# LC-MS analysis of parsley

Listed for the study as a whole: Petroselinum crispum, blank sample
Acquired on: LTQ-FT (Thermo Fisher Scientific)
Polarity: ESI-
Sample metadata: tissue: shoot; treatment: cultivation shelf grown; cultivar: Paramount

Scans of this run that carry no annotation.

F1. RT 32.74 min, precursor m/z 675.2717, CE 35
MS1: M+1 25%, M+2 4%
- big peaks [above 50% of base peak]: 306.9631	587.2856	589.2286	598.1667	636.4165	658.1900
- mid-size peaks [10-50%]: 342.1288	561.1373	603.6000	632.4577

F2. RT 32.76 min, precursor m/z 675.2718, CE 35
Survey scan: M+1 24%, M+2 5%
- big peaks [above 50% of base peak]: 340.3539	423.3290	459.4155	585.1497	629.1452	650.1927	657.3984
- mid-size peaks [10-50%]: 444.4739	502.4798	510.4850

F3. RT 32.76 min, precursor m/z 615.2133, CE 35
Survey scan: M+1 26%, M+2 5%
- big peaks [above 50% of base peak]: 262.9699	598.7053
- mid-size peaks [10-50%]: 264.0495	271.1114	307.8658	308.7226	335.0474	496.2707	531.4208	599.3675

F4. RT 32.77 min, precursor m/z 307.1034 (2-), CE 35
- big peaks [above 50% of base peak]: 265.0847
- mid-size peaks [10-50%]: 146.2381	190.7609	247.2289	288.8429	295.0869
- small peaks [below 10%]: 146.8809	217.0257	221.1535	280.8729

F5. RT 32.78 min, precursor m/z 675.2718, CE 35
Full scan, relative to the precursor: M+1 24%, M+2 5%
- big peaks [above 50% of base peak]: 367.1410	368.4105	590.3096
- mid-size peaks [10-50%]: 556.4348	588.8542	595.0604	614.3497	632.2116	640.4153	658.3665

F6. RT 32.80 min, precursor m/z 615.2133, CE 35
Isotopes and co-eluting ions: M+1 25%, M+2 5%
- big peaks [above 50% of base peak]: 263.9275	599.4555
- mid-size peaks [10-50%]: 262.9055	307.7949	455.2971	472.7851	527.3108	529.2672	559.4277	572.2748

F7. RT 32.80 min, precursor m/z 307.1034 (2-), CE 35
- big peaks [above 50% of base peak]: 265.2090
- mid-size peaks [10-50%]: 114.8620	137.0208	219.9184	249.1228	291.2081
- small peaks [below 10%]: 101.2558	175.0042	263.9312	280.2857

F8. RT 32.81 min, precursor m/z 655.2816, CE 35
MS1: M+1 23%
- big peaks [above 50% of base peak]: 262.9651	346.9629	388.7213	610.6130
- mid-size peaks [10-50%]: 252.9460	306.8412	345.9015	540.9453	611.5055	637.3414

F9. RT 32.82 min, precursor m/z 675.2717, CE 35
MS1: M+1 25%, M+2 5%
- big peaks [above 50% of base peak]: 658.4066
- mid-size peaks [10-50%]: 348.2722	411.1398	524.4495	590.5177
- small peaks [below 10%]: 353.1674	367.1354	466.1871	588.6258	641.4109

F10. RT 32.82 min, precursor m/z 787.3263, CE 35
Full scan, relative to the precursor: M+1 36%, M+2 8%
- big peaks [above 50% of base peak]: 479.4180
- mid-size peaks [10-50%]: 439.2540	478.7910
- small peaks [below 10%]: 346.0484	347.2125	348.1989	437.1786	438.1918	440.2578	769.6049

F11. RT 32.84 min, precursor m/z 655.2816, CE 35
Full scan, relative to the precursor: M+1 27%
- big peaks [above 50% of base peak]: 461.2936	637.2744
- mid-size peaks [10-50%]: 313.9584	346.9155	511.3463	523.2121	593.3309	613.4057	625.7136	635.6870

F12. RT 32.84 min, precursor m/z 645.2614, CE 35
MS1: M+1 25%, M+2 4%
- big peaks [above 50% of base peak]: 469.3606	627.3394
- mid-size peaks [10-50%]: 307.2381	451.2906
- small peaks [below 10%]: 509.4079	539.3637	565.4647	583.3541	585.3806	609.3784

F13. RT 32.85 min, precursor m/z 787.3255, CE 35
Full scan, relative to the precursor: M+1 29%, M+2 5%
- big peaks [above 50% of base peak]: 479.2687
- mid-size peaks [10-50%]: 439.3143
- small peaks [below 10%]: 306.9774	346.1334	347.1779	348.1487	437.2080	438.2854	440.3012	625.4262

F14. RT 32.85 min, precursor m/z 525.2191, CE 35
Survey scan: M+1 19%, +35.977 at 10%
- big peaks [above 50% of base peak]: 335.1937	507.1806
- mid-size peaks [10-50%]: 174.9724	465.2268	481.2569
- small peaks [below 10%]: 157.0844	275.0130	445.3233	479.4661	489.2122

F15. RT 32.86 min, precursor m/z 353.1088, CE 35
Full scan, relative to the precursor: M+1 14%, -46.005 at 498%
- big peaks [above 50% of base peak]: 221.1495
- mid-size peaks [10-50%]: 161.1494	163.0290	204.9819	261.0167	264.2737	307.1899	309.0931	334.3415
- small peaks [below 10%]: 335.0965

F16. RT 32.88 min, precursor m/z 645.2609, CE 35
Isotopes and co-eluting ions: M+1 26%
- big peaks [above 50% of base peak]: 469.3195	627.4152
- mid-size peaks [10-50%]: 307.2453	451.3750	585.2678
- small peaks [below 10%]: 483.3740	565.3226	583.4541	609.4505

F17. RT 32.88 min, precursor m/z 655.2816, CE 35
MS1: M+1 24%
- big peaks [above 50% of base peak]: 429.4417
- mid-size peaks [10-50%]: 296.3088	354.7840	365.1784	511.5871	526.3633	585.4616

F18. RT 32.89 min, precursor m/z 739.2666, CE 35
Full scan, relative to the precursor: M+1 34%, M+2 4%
- big peaks [above 50% of base peak]: 431.2222
- small peaks [below 10%]: 263.0007	306.6653

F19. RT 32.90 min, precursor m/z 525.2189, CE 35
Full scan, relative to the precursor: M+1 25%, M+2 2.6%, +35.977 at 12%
- big peaks [above 50% of base peak]: 335.2200	479.2687	507.3082
- mid-size peaks [10-50%]: 275.2093	349.2491	465.3618	481.1945	489.2771
- small peaks [below 10%]: 215.0147	506.6796

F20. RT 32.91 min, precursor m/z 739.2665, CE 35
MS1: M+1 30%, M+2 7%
- big peaks [above 50% of base peak]: 431.2043
- small peaks [below 10%]: 262.9590	306.8381

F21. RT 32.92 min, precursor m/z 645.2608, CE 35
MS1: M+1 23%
- big peaks [above 50% of base peak]: 469.3554	627.4103
- mid-size peaks [10-50%]: 307.2297	585.2966
- small peaks [below 10%]: 451.4570	527.3467	539.3863	565.4748	583.5733	609.3206

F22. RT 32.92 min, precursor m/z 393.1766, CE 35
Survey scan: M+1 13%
- big peaks [above 50% of base peak]: 347.1459
- mid-size peaks [10-50%]: 179.0656	300.1716	313.1499	331.2569	345.1775	348.1061
- small peaks [below 10%]: 160.9935	283.1608	378.2342

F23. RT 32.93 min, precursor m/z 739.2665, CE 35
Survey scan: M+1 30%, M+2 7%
- big peaks [above 50% of base peak]: 431.3613	432.3137
- small peaks [below 10%]: 307.1982	402.2569	564.4710	628.6740	654.6760	695.9504	696.6386	721.4320

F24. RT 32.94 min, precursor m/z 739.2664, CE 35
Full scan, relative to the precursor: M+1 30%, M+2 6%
- big peaks [above 50% of base peak]: 431.2365
- small peaks [below 10%]: 263.0267	306.7455

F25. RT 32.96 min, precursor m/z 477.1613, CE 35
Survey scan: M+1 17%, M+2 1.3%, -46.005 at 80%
- big peaks [above 50% of base peak]: 431.2425	433.1529
- mid-size peaks [10-50%]: 148.9075	242.8445	293.1024	357.1554	417.7240	456.9381	458.3145	459.3011

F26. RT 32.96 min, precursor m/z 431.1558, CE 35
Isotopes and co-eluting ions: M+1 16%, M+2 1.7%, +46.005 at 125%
- big peaks [above 50% of base peak]: 148.9302	299.2458
- mid-size peaks [10-50%]: 131.0352	178.9600	190.9776
- small peaks [below 10%]: 143.1025	220.9726	227.1335	233.0524	413.3970

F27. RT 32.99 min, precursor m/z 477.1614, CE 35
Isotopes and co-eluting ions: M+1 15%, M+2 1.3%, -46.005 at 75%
- big peaks [above 50% of base peak]: 431.3153	433.1363
- mid-size peaks [10-50%]: 143.1730	148.9118	164.9108	190.8855	307.3475	318.1707	327.4019	441.3531

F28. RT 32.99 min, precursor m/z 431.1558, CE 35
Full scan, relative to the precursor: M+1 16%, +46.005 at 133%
- big peaks [above 50% of base peak]: 148.9678	299.2026
- mid-size peaks [10-50%]: 130.9277	191.0984
- small peaks [below 10%]: 125.0135	143.0471	178.9788	233.0500	250.8510	293.3200

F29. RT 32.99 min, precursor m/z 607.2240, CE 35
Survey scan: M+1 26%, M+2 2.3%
- big peaks [above 50% of base peak]: 362.4065	589.4064
- mid-size peaks [10-50%]: 403.3179	433.1763	445.2376	457.3025	515.2926	558.4045	579.4965	588.3649

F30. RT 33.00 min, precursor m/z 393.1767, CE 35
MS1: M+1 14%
- big peaks [above 50% of base peak]: 300.1451	345.2905	347.2393	348.1947
- mid-size peaks [10-50%]: 178.9712	267.1367	313.2590	330.1538	331.2832	378.2551

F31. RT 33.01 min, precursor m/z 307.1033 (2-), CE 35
- big peaks [above 50% of base peak]: 136.8452	254.9833	265.1746	288.7811	291.1812
- mid-size peaks [10-50%]: 162.9819	202.8640	243.3925	279.1328	292.0438

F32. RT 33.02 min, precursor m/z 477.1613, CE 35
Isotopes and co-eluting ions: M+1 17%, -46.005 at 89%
- big peaks [above 50% of base peak]: 431.2759
- mid-size peaks [10-50%]: 252.8863	274.1693	314.9879	356.0112	435.2291	456.3831	457.3466	458.3670	459.2447

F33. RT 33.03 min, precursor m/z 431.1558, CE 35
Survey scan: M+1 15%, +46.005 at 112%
- big peaks [above 50% of base peak]: 148.9617	299.1091
- mid-size peaks [10-50%]: 130.9617	178.9746	191.0310
- small peaks [below 10%]: 233.1338	251.0686	263.2415	293.2134	413.4278

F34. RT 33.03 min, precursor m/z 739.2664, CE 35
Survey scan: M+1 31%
- big peaks [above 50% of base peak]: 433.3220
- mid-size peaks [10-50%]: 431.3185	432.2935	655.2969
- small peaks [below 10%]: 264.2913	504.1346	565.8995	653.3337	697.0627	710.3652

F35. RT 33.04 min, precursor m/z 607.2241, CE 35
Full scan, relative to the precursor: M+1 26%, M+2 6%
- big peaks [above 50% of base peak]: 267.0772	372.3246	381.9594	413.2895	431.2153	445.1744	472.2017	521.0928	589.3438
- mid-size peaks [10-50%]: 214.9732

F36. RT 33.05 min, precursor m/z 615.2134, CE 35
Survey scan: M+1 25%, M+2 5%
- big peaks [above 50% of base peak]: 262.9273	306.2359	307.0285	555.4943
- mid-size peaks [10-50%]: 407.1425	439.5097	471.2530	499.1232	571.9078	579.7583

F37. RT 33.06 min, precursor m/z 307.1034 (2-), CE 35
- big peaks [above 50% of base peak]: 137.0482	163.0856	219.1158	237.3095	246.2089	255.2854	262.9659	288.7393
- mid-size peaks [10-50%]: 119.0625	243.0253

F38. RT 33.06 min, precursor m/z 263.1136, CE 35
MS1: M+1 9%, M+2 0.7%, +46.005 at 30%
- big peaks [above 50% of base peak]: 96.9531
- mid-size peaks [10-50%]: 99.0239	144.9929	203.2053	217.1173	219.0485	227.1843	235.0148	245.0388
- small peaks [below 10%]: 247.8182

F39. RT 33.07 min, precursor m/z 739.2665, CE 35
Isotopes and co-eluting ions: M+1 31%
- big peaks [above 50% of base peak]: 431.2988	432.1766	433.3171
- mid-size peaks [10-50%]: 458.5624	652.1450	723.3564
- small peaks [below 10%]: 263.0762	519.2302	623.3251	724.0092

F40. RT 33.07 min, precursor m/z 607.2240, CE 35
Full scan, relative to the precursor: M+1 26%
- big peaks [above 50% of base peak]: 589.2941
- mid-size peaks [10-50%]: 361.2518	383.3544	452.3200	472.3031	489.3939	501.5524	519.2577	547.5910	588.1703

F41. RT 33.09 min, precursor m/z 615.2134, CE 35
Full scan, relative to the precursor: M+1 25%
- big peaks [above 50% of base peak]: 327.0398	571.2997	597.5420
- mid-size peaks [10-50%]: 195.0121	306.7666	435.4388	498.9116	518.4438	535.3987	555.5142

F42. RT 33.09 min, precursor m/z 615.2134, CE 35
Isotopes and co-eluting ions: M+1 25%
- big peaks [above 50% of base peak]: 263.0451	264.0275
- mid-size peaks [10-50%]: 308.0301	460.1474	492.9961	499.5235	502.9868	550.5637	597.4095	598.2897

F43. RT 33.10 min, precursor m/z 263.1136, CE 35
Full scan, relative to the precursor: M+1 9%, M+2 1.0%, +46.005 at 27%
- big peaks [above 50% of base peak]: 96.8701
- mid-size peaks [10-50%]: 144.9783	203.0600	207.0551	217.0621	221.2719	231.2180	244.9816	248.0758
- small peaks [below 10%]: 226.7471

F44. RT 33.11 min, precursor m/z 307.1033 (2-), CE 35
- big peaks [above 50% of base peak]: 96.9007	126.9662	135.9360	136.8952	151.9680	231.0303	233.2954	263.3191	289.2756	291.8903

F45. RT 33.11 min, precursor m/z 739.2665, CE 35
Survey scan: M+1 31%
- big peaks [above 50% of base peak]: 431.1892	433.2983
- mid-size peaks [10-50%]: 263.1715	432.2303	519.1233	551.3432	697.1044	705.0334	723.3801
- small peaks [below 10%]: 653.7706

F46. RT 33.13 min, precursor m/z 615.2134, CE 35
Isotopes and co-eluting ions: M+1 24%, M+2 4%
- big peaks [above 50% of base peak]: 597.4620
- mid-size peaks [10-50%]: 262.8784	307.0366	448.3296	499.1406	513.4294	569.1852
- small peaks [below 10%]: 453.6732

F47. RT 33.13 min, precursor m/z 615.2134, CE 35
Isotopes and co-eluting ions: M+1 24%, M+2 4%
- big peaks [above 50% of base peak]: 262.8112	529.2988	550.1678	597.6061	598.5510
- mid-size peaks [10-50%]: 254.0031	435.5358	571.2022	572.3264	578.8682

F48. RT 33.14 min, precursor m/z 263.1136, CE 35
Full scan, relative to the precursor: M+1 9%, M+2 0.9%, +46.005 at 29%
- big peaks [above 50% of base peak]: 175.0625	234.9919	245.0863
- mid-size peaks [10-50%]: 161.0746	234.1533
- small peaks [below 10%]: 170.8703

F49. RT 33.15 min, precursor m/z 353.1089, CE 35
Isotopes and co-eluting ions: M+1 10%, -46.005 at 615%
- big peaks [above 50% of base peak]: 221.1462
- mid-size peaks [10-50%]: 152.8680	160.8644	191.0932	291.1320	307.0552	309.0627	335.2383
- small peaks [below 10%]: 135.0201	322.3320

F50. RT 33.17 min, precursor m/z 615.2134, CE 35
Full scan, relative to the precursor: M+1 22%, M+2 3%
- big peaks [above 50% of base peak]: 390.9261	499.6884	500.3501	572.1236	597.4766	598.3587
- mid-size peaks [10-50%]: 487.3816	494.2487	556.3545	599.4482

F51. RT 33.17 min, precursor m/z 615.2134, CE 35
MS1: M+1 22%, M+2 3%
- big peaks [above 50% of base peak]: 530.2553	599.4451
- mid-size peaks [10-50%]: 187.8517	333.0847	353.3929	453.4130	529.3436	538.1292	543.6374	598.3397

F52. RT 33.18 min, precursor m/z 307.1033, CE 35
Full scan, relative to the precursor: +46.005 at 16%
- big peaks [above 50% of base peak]: 221.0398	262.9138	265.3054
- mid-size peaks [10-50%]: 158.8046	218.8858	222.1435	247.1896	278.9992	281.2131	292.2663

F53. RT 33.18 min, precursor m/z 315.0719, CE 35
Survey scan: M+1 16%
- big peaks [above 50% of base peak]: 152.9466
- small peaks [below 10%]: 108.9241	135.0310

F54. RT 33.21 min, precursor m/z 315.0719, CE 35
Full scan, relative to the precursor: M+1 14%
- big peaks [above 50% of base peak]: 152.9196
- small peaks [below 10%]: 108.9016	134.9461

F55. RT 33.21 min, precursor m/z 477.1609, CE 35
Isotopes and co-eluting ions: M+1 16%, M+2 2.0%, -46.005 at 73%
- big peaks [above 50% of base peak]: 432.3150
- mid-size peaks [10-50%]: 345.1063	419.4224	428.3618	431.3341	434.4465	459.2758	460.1420
- small peaks [below 10%]: 313.2882	433.3678

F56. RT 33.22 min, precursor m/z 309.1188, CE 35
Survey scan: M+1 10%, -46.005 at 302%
- big peaks [above 50% of base peak]: 265.2444
- mid-size peaks [10-50%]: 138.1694	138.9953	159.9445	227.0145	249.1729	263.1686	279.2993	291.0742
- small peaks [below 10%]: 219.0367

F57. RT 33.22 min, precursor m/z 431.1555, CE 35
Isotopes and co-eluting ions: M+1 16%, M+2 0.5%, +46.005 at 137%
- big peaks [above 50% of base peak]: 148.9083	299.1645
- mid-size peaks [10-50%]: 130.9905	160.9361	191.0252	220.8504	251.0452	300.2431
- small peaks [below 10%]: 143.0276	149.9609

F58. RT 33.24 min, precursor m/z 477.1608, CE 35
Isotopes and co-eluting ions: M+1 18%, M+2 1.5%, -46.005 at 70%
- big peaks [above 50% of base peak]: 432.2675
- mid-size peaks [10-50%]: 306.0517	345.1280	350.0020	419.0633	431.2964	433.0936	434.4229	445.3311	460.3955

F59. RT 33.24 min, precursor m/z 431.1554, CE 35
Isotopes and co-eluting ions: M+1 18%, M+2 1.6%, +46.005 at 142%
- big peaks [above 50% of base peak]: 148.9951	299.1217
- mid-size peaks [10-50%]: 130.9073	143.0450	179.0312	191.0534	300.1431
- small peaks [below 10%]: 160.8524	233.1696	293.0800

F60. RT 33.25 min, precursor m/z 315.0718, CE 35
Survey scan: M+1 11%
- big peaks [above 50% of base peak]: 152.9358
- small peaks [below 10%]: 109.0119	134.9569

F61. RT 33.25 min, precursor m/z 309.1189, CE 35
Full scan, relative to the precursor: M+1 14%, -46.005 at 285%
- big peaks [above 50% of base peak]: 227.0733	247.1245	263.1422	265.1899
- mid-size peaks [10-50%]: 145.0447	146.0113	211.2059	217.2533	281.2227	290.8834

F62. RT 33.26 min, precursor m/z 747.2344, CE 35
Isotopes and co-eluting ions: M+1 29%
- big peaks [above 50% of base peak]: 439.2196	729.3993
- mid-size peaks [10-50%]: 315.1912	393.2233	456.4116	603.0847	606.1481	661.3695	680.6523	703.3267

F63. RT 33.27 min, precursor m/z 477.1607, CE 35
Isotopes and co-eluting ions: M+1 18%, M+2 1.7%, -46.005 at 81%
- big peaks [above 50% of base peak]: 432.2303
- mid-size peaks [10-50%]: 431.2016	433.0783	434.1771	460.0984
- small peaks [below 10%]: 208.7556	351.2610	420.2539	434.8919	441.5276

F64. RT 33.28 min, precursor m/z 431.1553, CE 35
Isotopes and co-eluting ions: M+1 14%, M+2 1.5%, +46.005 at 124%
- big peaks [above 50% of base peak]: 148.8806	299.1244
- mid-size peaks [10-50%]: 130.9180	179.0357	191.0064	300.1337
- small peaks [below 10%]: 143.0262	160.9054	233.0412	250.9537

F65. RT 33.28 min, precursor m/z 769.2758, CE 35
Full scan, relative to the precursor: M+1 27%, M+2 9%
- big peaks [above 50% of base peak]: 431.3087
- mid-size peaks [10-50%]: 709.2726
- small peaks [below 10%]: 337.1511	461.2073	649.4369	706.8288	725.1866	751.1992

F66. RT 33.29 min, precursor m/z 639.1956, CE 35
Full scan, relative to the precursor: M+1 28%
- big peaks [above 50% of base peak]: 549.2267	553.3011	595.4971
- mid-size peaks [10-50%]: 315.2779	422.8442	455.2745	505.3414	561.3379	593.4605	621.2032

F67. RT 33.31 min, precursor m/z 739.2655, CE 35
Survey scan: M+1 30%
- big peaks [above 50% of base peak]: 431.1737
- small peaks [below 10%]: 262.9286	306.7325

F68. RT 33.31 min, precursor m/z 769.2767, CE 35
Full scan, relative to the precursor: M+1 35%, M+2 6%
- big peaks [above 50% of base peak]: 431.3152
- small peaks [below 10%]: 293.0292	335.8198	336.8189	461.2452	639.4718	709.3090	716.1871	725.3582	750.2037

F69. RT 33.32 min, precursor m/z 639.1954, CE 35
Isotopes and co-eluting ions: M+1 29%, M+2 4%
- big peaks [above 50% of base peak]: 553.1754	595.1390
- mid-size peaks [10-50%]: 459.2957	486.8982	509.1869	575.2610	593.4029	594.3135	608.2598	621.3218

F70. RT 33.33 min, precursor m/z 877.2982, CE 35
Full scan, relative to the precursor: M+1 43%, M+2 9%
- big peaks [above 50% of base peak]: 341.1846	401.2308	791.4559
- mid-size peaks [10-50%]: 430.9063	445.1306	459.4034	727.1490	798.5877	858.4811	859.6309

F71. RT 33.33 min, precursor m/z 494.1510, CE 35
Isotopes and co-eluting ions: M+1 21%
- big peaks [above 50% of base peak]: 431.2850
- mid-size peaks [10-50%]: 295.0715	331.3673	362.1014	447.3711	448.4168	450.0872	475.4128	476.3306
- small peaks [below 10%]: 366.0284

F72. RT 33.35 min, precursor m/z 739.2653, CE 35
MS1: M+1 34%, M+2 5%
- big peaks [above 50% of base peak]: 431.3089
- small peaks [below 10%]: 262.9172	649.4468	695.3007	720.6523

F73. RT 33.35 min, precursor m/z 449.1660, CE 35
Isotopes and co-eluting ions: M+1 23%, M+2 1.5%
- big peaks [above 50% of base peak]: 385.2803	403.1680	405.3603
- mid-size peaks [10-50%]: 153.1598	233.2468	287.2424	295.2291	366.8439	431.7766
- small peaks [below 10%]: 381.1057

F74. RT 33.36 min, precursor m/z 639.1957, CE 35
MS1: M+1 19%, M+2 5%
- big peaks [above 50% of base peak]: 593.1476	595.2370
- mid-size peaks [10-50%]: 229.1191	431.1052	477.2009	505.3557	549.2178	575.3004	594.4276	621.3837

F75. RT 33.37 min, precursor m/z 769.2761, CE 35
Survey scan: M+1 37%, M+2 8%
- big peaks [above 50% of base peak]: 431.3250
- mid-size peaks [10-50%]: 709.2524
- small peaks [below 10%]: 293.1312	336.3032	593.5014	645.2495	679.5515	707.2540	751.2821	752.2288

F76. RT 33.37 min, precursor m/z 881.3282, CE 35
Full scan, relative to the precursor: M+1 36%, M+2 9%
- big peaks [above 50% of base peak]: 405.2888	449.0331	866.6226
- mid-size peaks [10-50%]: 306.2485	456.3084	574.4225	633.2331	800.4757	849.5938	863.4141

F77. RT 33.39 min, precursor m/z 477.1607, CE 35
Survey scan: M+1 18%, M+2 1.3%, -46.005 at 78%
- big peaks [above 50% of base peak]: 431.2347
- small peaks [below 10%]: 178.8806	271.1267	306.3008	345.1605	354.8311	391.0599	417.2471	435.1529	459.1976

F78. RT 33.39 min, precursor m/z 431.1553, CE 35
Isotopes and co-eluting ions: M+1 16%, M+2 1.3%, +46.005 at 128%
- big peaks [above 50% of base peak]: 148.9771	299.1119
- mid-size peaks [10-50%]: 130.9624	160.9622	178.9897	191.1092
- small peaks [below 10%]: 142.9383	220.7752	250.9174	293.1605

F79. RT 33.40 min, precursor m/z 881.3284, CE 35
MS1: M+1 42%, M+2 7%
- big peaks [above 50% of base peak]: 405.1326	449.3180
- mid-size peaks [10-50%]: 306.2315	521.3191	572.8854	727.1785	766.3765	776.1618	844.5733	862.3970

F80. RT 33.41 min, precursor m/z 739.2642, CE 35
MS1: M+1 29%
- big peaks [above 50% of base peak]: 431.1768
- small peaks [below 10%]: 306.7234	486.3875	531.2231	563.3572	649.3096	651.0955	695.3593	720.4980	721.4023

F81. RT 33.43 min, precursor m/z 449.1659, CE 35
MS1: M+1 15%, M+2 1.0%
- big peaks [above 50% of base peak]: 385.2328	403.2755	405.1650
- mid-size peaks [10-50%]: 153.0568	431.3164
- small peaks [below 10%]: 243.9110	356.9831	362.7464	369.3965	430.3400

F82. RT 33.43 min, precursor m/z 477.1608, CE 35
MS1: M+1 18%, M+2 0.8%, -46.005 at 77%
- big peaks [above 50% of base peak]: 431.2596
- small peaks [below 10%]: 271.0577	306.0171	315.2226	345.3480	391.2514	433.2574	441.4041	457.3838	459.1403

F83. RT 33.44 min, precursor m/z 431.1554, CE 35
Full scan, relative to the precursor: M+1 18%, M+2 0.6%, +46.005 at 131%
- big peaks [above 50% of base peak]: 148.8934	299.1917
- mid-size peaks [10-50%]: 131.0503	191.0548
- small peaks [below 10%]: 125.0435	142.8929	161.0026	178.9960	385.0956	413.4392

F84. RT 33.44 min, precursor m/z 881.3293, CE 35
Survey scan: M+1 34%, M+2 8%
- big peaks [above 50% of base peak]: 405.2287	448.9684	793.4901	859.5219	863.3878
- mid-size peaks [10-50%]: 773.8926	820.6198	836.8438	842.5720	862.2640

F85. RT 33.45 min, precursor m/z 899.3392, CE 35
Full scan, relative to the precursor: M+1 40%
- big peaks [above 50% of base peak]: 405.2576
- mid-size peaks [10-50%]: 345.0373	449.1506
- small peaks [below 10%]: 363.1013	448.3909	486.9722	494.2148	664.2967	854.2097	869.7625

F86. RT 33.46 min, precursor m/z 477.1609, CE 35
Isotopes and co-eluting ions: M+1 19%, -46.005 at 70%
- big peaks [above 50% of base peak]: 431.3741
- mid-size peaks [10-50%]: 430.7688
- small peaks [below 10%]: 293.1604	315.3328	327.2971	387.1388	435.2845	441.2633	458.5275	459.4284

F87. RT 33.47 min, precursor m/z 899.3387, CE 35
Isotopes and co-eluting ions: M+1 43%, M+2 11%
- big peaks [above 50% of base peak]: 405.2145	448.9227
- mid-size peaks [10-50%]: 345.2244	855.2092
- small peaks [below 10%]: 363.1171	447.0605	548.3560	640.3719	812.1873	854.0748

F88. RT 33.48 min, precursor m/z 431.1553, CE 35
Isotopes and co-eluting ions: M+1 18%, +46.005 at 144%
- big peaks [above 50% of base peak]: 148.9316	299.2055
- mid-size peaks [10-50%]: 131.0157	143.0143	191.1261
- small peaks [below 10%]: 160.8700	178.9991	250.8242	385.2941	413.2657

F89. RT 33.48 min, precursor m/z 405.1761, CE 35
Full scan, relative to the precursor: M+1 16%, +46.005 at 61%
- big peaks [above 50% of base peak]: 345.1373
- mid-size peaks [10-50%]: 317.1252	363.2588
- small peaks [below 10%]: 161.0307	243.0533	267.0993	358.9826

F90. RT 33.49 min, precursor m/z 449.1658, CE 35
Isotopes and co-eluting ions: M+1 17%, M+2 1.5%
- big peaks [above 50% of base peak]: 403.2524	404.3166	432.2638
- mid-size peaks [10-50%]: 269.2948	294.9451	316.0433	363.3029	367.2545	385.6609	406.2638

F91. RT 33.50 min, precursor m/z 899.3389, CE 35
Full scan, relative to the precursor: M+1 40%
- big peaks [above 50% of base peak]: 405.1752
- mid-size peaks [10-50%]: 345.2652	448.3569	449.1735	854.2273
- small peaks [below 10%]: 363.0565	481.1558	505.5444	813.1272	835.5593

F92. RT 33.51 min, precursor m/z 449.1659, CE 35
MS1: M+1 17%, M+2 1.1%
- big peaks [above 50% of base peak]: 363.2815	404.2370	432.1463
- mid-size peaks [10-50%]: 223.2355	344.9593	360.4267	386.3305	403.3175	405.9917
- small peaks [below 10%]: 270.0975

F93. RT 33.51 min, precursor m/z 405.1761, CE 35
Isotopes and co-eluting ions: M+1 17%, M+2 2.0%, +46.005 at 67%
- big peaks [above 50% of base peak]: 345.2021
- mid-size peaks [10-50%]: 317.2026	363.1958
- small peaks [below 10%]: 154.9907	161.0016	225.2032	243.0969	267.2061	359.2419

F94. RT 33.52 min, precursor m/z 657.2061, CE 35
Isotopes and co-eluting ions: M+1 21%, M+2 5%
- big peaks [above 50% of base peak]: 449.0360	613.3231	639.3589
- mid-size peaks [10-50%]: 332.7776	425.1165	477.5023	481.3000	598.3506	621.3930	647.9631

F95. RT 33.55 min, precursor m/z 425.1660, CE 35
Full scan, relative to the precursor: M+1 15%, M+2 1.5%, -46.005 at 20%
- big peaks [above 50% of base peak]: 379.2954
- mid-size peaks [10-50%]: 293.2722	381.4165	383.1608
- small peaks [below 10%]: 245.1773	292.2665	305.1982	337.2598	378.1538	407.2437

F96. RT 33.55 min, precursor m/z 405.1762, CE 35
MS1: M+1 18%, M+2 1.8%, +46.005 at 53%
- big peaks [above 50% of base peak]: 345.2639
- mid-size peaks [10-50%]: 317.2037	363.3419
- small peaks [below 10%]: 160.9726	220.8912	242.9655	267.1492	359.1660	387.1247

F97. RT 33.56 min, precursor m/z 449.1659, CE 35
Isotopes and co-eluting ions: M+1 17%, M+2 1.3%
- big peaks [above 50% of base peak]: 386.4399	404.2694	406.2942	432.4354
- mid-size peaks [10-50%]: 288.2456	343.3169	363.3261	387.9519	405.4131	433.2849

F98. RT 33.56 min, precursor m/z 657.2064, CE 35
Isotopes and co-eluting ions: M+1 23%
- big peaks [above 50% of base peak]: 613.1321	638.7226	639.4453
- mid-size peaks [10-50%]: 315.1691	405.0497	495.4276	567.1326	571.2271	597.3323	611.1705

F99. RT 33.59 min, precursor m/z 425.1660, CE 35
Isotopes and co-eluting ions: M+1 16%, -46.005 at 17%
- big peaks [above 50% of base peak]: 379.3004

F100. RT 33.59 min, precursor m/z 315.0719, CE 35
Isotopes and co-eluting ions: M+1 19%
- big peaks [above 50% of base peak]: 153.0030
- small peaks [below 10%]: 109.0142	135.0528
